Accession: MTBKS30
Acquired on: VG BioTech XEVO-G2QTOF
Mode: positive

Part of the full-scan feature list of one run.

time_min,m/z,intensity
7.17,223.988,1.7e2
7.17,176.092,1.3e2
7.17,251.198,1.6e2
7.17,128.945,1.3e2
7.18,128.950,2.5e2
7.18,185.153,1.5e2
7.18,590.211,1.4e2
7.18,149.129,1.3e2
7.18,131.534,1.3e2
7.19,211.169,1.6e2
7.19,148.058,1.4e2
7.19,90.508,3.1e2
7.19,529.193,2.0e2
7.19,199.166,1.5e2
7.19,141.983,1.5e2
7.19,153.133,1.9e2
7.20,140.994,1.7e2
7.20,163.042,2.3e2
7.20,171.149,1.6e2
7.20,188.960,1.6e2
7.21,156.994,1.8e2
7.21,251.202,1.7e2
7.21,128.950,3.0e2
7.21,130.967,2.1e2
7.21,167.143,1.9e2
7.21,113.019,2.2e2
7.22,195.995,1.6e2
7.22,94.044,1.3e2
7.22,156.988,1.7e2
7.22,140.997,1.4e2
7.23,111.521,2.8e2
7.23,225.193,1.4e2
7.23,186.953,2.0e2
7.23,90.510,1.8e2
7.23,253.219,1.7e2
7.23,195.991,1.6e2
7.23,130.010,1.9e2
7.23,183.137,1.4e2
7.24,158.004,3.3e2
7.24,253.222,2.0e2
7.24,171.146,1.3e2
7.25,130.051,1.4e2
7.25,190.958,1.9e2
7.25,149.132,1.6e2
7.28,199.168,1.6e2
7.29,199.172,2.3e2
7.29,449.109,2.1e2
7.29,186.983,2.0e2
7.29,527.181,1.3e2
7.29,253.215,1.5e2
7.30,112.518,3.1e2
7.30,156.993,1.7e2
7.30,211.168,1.6e2
7.30,141.981,1.7e2
7.31,157.999,2.6e2
7.31,167.141,2.5e2
7.31,293.208,1.7e2
7.31,169.975,2.4e2
7.31,195.994,1.3e2
7.31,253.219,2.3e2
7.31,91.506,1.5e2
7.32,182.961,2.1e2
7.32,228.269,2.0e2
7.32,130.009,2.4e2
7.33,90.505,4.4e2
7.33,251.205,2.2e2
7.33,113.017,2.2e2
7.33,130.967,1.6e2
7.33,149.130,1.4e2
7.33,190.954,1.4e2
7.34,156.989,2.4e2
7.34,153.128,2.4e2
7.34,223.992,1.7e2
7.34,130.051,1.6e2
7.34,169.979,1.3e2
7.35,197.154,1.3e2
7.35,91.502,1.3e2
7.36,111.523,2.7e2
7.36,185.157,1.3e2
7.37,141.984,1.7e2
7.37,163.148,1.3e2
7.37,169.976,2.4e2
7.37,153.132,2.0e2
7.37,156.993,1.5e2
7.37,112.517,1.2e2
7.37,171.147,1.4e2
7.37,181.158,1.3e2
7.38,156.988,1.3e2
7.38,269.209,1.7e2
7.38,91.504,1.7e2
7.39,186.956,1.6e2
7.39,185.154,1.3e2
7.39,186.980,2.1e2
7.39,132.530,1.3e2
7.39,381.077,1.3e2
7.40,184.981,3.1e2
7.40,158.001,3.6e2
7.40,253.214,2.1e2
7.41,213.187,1.3e2
7.41,130.966,1.6e2
7.41,147.931,2.4e2
7.41,167.142,1.2e2
7.42,158.958,4.8e2
7.42,153.123,1.5e2
7.45,110.019,2.8e2
7.45,153.128,2.7e2
7.45,188.957,2.5e2
7.45,190.957,1.9e2
7.45,148.062,1.8e2
7.45,131.533,1.3e2
7.46,158.004,2.9e2
7.47,141.984,2.2e2
7.47,149.932,2.0e2
7.48,275.199,1.3e2
7.48,251.204,2.2e2
7.48,130.049,1.7e2
7.49,223.985,1.2e2
7.50,199.168,1.8e2
7.51,90.501,1.5e2
7.51,195.995,1.5e2
7.51,213.181,1.4e2
7.51,149.929,1.6e2
7.51,94.047,1.4e2
7.52,251.201,1.8e2
7.52,141.981,2.8e2
7.52,169.976,2.0e2
7.52,141.985,2.5e2
7.52,185.153,1.8e2
7.52,140.996,1.6e2
7.53,156.990,2.4e2
7.53,158.001,3.4e2
7.53,153.130,2.2e2
7.53,195.991,1.9e2
7.54,113.016,2.4e2
7.54,128.950,1.9e2
7.54,91.503,2.4e2
7.54,186.958,1.8e2
7.55,90.506,4.2e2
7.55,177.058,2.9e2
7.55,130.965,2.2e2
7.55,181.158,1.5e2
7.55,149.025,1.8e2
7.55,182.961,1.7e2
7.55,147.933,1.2e2
7.56,199.169,2.2e2
7.56,449.108,1.5e2
7.57,158.001,2.4e2
7.57,143.040,2.1e2
7.57,165.982,1.7e2
7.57,148.061,1.4e2
7.57,223.989,2.1e2
7.58,111.521,3.8e2
7.58,253.212,1.5e2
7.58,281.253,1.3e2
7.58,111.524,2.1e2
7.58,131.534,1.3e2
7.59,188.957,2.2e2
7.59,156.988,1.5e2
7.59,295.229,1.3e2
7.62,171.153,1.4e2
7.62,188.962,1.7e2
7.63,171.146,1.4e2
7.63,91.500,1.9e2
7.63,171.136,1.5e2
7.63,197.150,1.3e2
7.63,251.204,2.0e2
7.63,130.007,1.7e2
7.63,182.988,1.6e2
7.64,163.039,3.5e2
7.64,223.989,1.6e2
7.64,153.124,1.5e2
7.64,187.112,1.4e2
7.64,158.960,4.8e2
7.64,156.992,1.9e2
7.64,165.981,1.5e2
7.64,141.980,1.5e2
7.65,139.987,4.3e2
7.65,128.950,2.4e2
7.65,147.931,2.1e2
7.65,105.034,1.3e2
7.65,169.977,2.9e2
7.65,186.980,2.5e2
7.65,210.062,1.8e2
7.65,449.106,1.5e2
7.65,176.091,1.3e2
7.66,163.043,3.0e2
7.66,94.046,1.9e2
7.66,251.140,1.6e2
7.66,110.023,1.6e2
7.67,184.991,3.1e2
7.67,225.187,1.4e2
7.67,111.518,3.0e2
7.67,157.999,2.5e2
7.67,181.157,1.4e2
7.67,251.208,1.3e2
7.67,269.207,1.7e2
7.68,209.062,4.1e2
7.68,130.968,1.7e2
7.68,158.003,2.7e2
7.68,130.010,1.3e2
7.69,281.248,1.8e2
7.69,141.984,2.0e2
7.70,157.996,1.3e2
7.71,552.230,3.1e2
7.71,140.993,1.8e2
7.71,188.961,1.4e2
7.71,186.982,3.2e2
7.71,139.990,2.0e2
7.72,305.573,3.9e2
7.73,529.223,3.5e2
7.73,1059.345,2.7e2
7.73,556.254,2.4e2
7.73,346.603,1.3e2
7.73,185.152,1.3e2
7.74,324.089,2.4e2
7.74,197.150,1.6e2
7.74,303.570,1.2e2
7.77,199.166,1.4e2
7.78,355.100,1.6e2
7.79,181.156,2.1e2
7.79,253.217,1.3e2
7.80,153.128,1.8e2
7.80,90.507,3.7e2
7.80,190.956,2.6e2
7.80,130.050,1.9e2
7.81,111.522,2.5e2
7.82,147.928,1.4e2
7.82,213.184,2.0e2
7.83,186.978,1.8e2
7.83,449.115,1.5e2
7.83,251.201,2.9e2
7.83,269.210,2.3e2
7.84,211.168,1.2e2
7.84,90.503,2.1e2
7.84,449.108,2.1e2
7.85,199.171,1.5e2
7.85,197.153,1.4e2
7.85,181.156,1.4e2
7.86,158.957,1.9e2
7.86,101.071,1.2e2
7.86,186.982,2.8e2
7.86,184.987,4.7e2
7.86,213.186,3.3e2
7.86,295.227,2.2e2
7.86,128.950,1.6e2
7.86,279.228,1.5e2
7.87,269.212,2.0e2
7.87,195.994,1.6e2
7.87,186.955,1.6e2
7.87,199.165,1.6e2
7.87,223.991,1.8e2
7.88,90.506,4.9e2
7.88,227.201,1.5e2
7.88,163.037,3.8e2
7.88,147.931,2.3e2
7.88,131.534,2.3e2
7.88,284.914,1.3e2
7.88,171.152,1.2e2
7.89,110.020,3.3e2
7.90,171.148,2.3e2
7.90,148.062,1.5e2
7.90,156.990,1.9e2
7.90,130.053,1.4e2
7.90,199.174,1.4e2
7.91,139.988,4.5e2
7.91,113.017,2.9e2
7.91,269.205,1.8e2
7.91,149.931,1.4e2
7.91,156.986,1.7e2
7.91,154.987,1.3e2
7.94,90.506,4.5e2
7.94,223.989,1.6e2
7.94,112.520,3.1e2
7.94,227.200,1.4e2
7.94,251.202,2.9e2
7.94,190.955,1.4e2
7.94,90.500,1.3e2
7.95,186.977,1.7e2
7.95,182.964,1.7e2
7.95,94.045,1.3e2
7.96,195.993,2.0e2
7.96,194.117,3.3e2
7.96,112.516,2.0e2
7.96,91.504,1.3e2
7.97,154.988,1.5e2
7.97,148.058,1.4e2
7.98,297.243,1.3e2
7.98,295.233,2.5e2
7.98,141.985,1.7e2
7.98,113.013,1.5e2
7.98,279.228,1.2e2
7.98,223.996,2.2e2
7.98,213.185,1.7e2
7.98,141.000,1.6e2
7.98,188.955,1.5e2
7.98,90.510,1.4e2
7.98,148.063,1.3e2
7.98,143.958,1.3e2
7.99,381.075,1.3e2
7.99,185.152,1.3e2
7.99,293.208,1.2e2
8.00,295.225,2.7e2
8.00,91.505,2.3e2
8.00,188.960,1.7e2
8.00,171.150,1.6e2
8.00,163.149,1.5e2
8.00,269.208,2.3e2
8.00,130.050,2.3e2
8.00,130.007,2.0e2
8.00,102.032,1.4e2
8.01,147.934,1.7e2
8.01,279.233,1.4e2
8.01,165.984,1.3e2
8.01,181.160,1.2e2
8.02,190.958,1.8e2
8.02,213.183,1.8e2
8.02,149.931,1.4e2
8.03,223.990,2.1e2
8.03,281.247,2.8e2
8.03,112.522,1.4e2
8.04,91.502,1.7e2
8.04,209.192,1.6e2
8.04,190.954,1.5e2
8.06,141.982,2.5e2
8.06,295.223,2.2e2
8.06,199.168,1.6e2
8.06,149.933,1.4e2
8.06,357.301,1.2e2
8.06,251.197,2.3e2
8.06,279.228,1.9e2
8.07,156.991,2.6e2
8.07,140.996,2.3e2
8.08,163.039,3.2e2
8.08,130.964,1.5e2
8.09,131.533,1.9e2
8.09,223.988,1.7e2
8.09,251.193,1.4e2
8.09,101.070,1.2e2
8.11,112.518,2.3e2
8.11,121.067,1.6e2
8.11,156.988,1.4e2
8.12,195.994,2.0e2
8.12,251.138,1.2e2
8.13,129.127,4.5e2
8.13,169.976,2.5e2
8.13,190.958,1.6e2
8.13,182.963,1.3e2
8.13,128.952,1.7e2
8.13,99.513,1.6e2
8.13,269.214,1.2e2
8.13,209.189,1.4e2
8.14,325.174,1.4e2
8.14,186.980,2.4e2
8.14,213.182,1.6e2
8.15,281.244,3.5e2
8.15,158.002,2.2e2
8.15,102.033,1.3e2
8.15,156.991,1.8e2
8.16,169.980,1.4e2
8.16,110.019,3.1e2
8.16,131.534,1.8e2
8.17,149.926,1.8e2
8.17,387.188,1.5e2
8.17,128.951,1.3e2
8.17,112.519,2.9e2
8.17,130.050,1.9e2
8.18,113.016,3.3e2
8.18,188.957,2.9e2
8.18,141.984,2.8e2
8.19,91.504,1.8e2
8.19,295.221,1.3e2
8.20,169.975,1.9e2
8.20,251.196,1.7e2
8.21,195.990,2.0e2
8.21,387.194,1.4e2
8.21,137.964,1.2e2
8.21,148.059,1.9e2
8.22,139.987,4.9e2
8.22,130.008,1.6e2
8.23,171.146,1.6e2
8.23,165.984,1.5e2
8.23,188.955,2.7e2
8.23,140.996,2.3e2
8.23,449.107,1.8e2
8.24,112.518,2.6e2
8.24,195.992,1.6e2
8.25,139.985,4.3e2
8.25,90.510,2.1e2
8.25,188.965,1.5e2
8.26,186.980,2.7e2
8.26,149.132,1.3e2
8.26,281.241,2.4e2
8.29,158.003,2.8e2
8.29,131.533,2.2e2
8.29,251.200,2.1e2
8.29,297.241,1.9e2
8.29,147.929,1.9e2
8.29,156.990,1.7e2
8.29,91.501,1.4e2
8.29,190.959,2.0e2
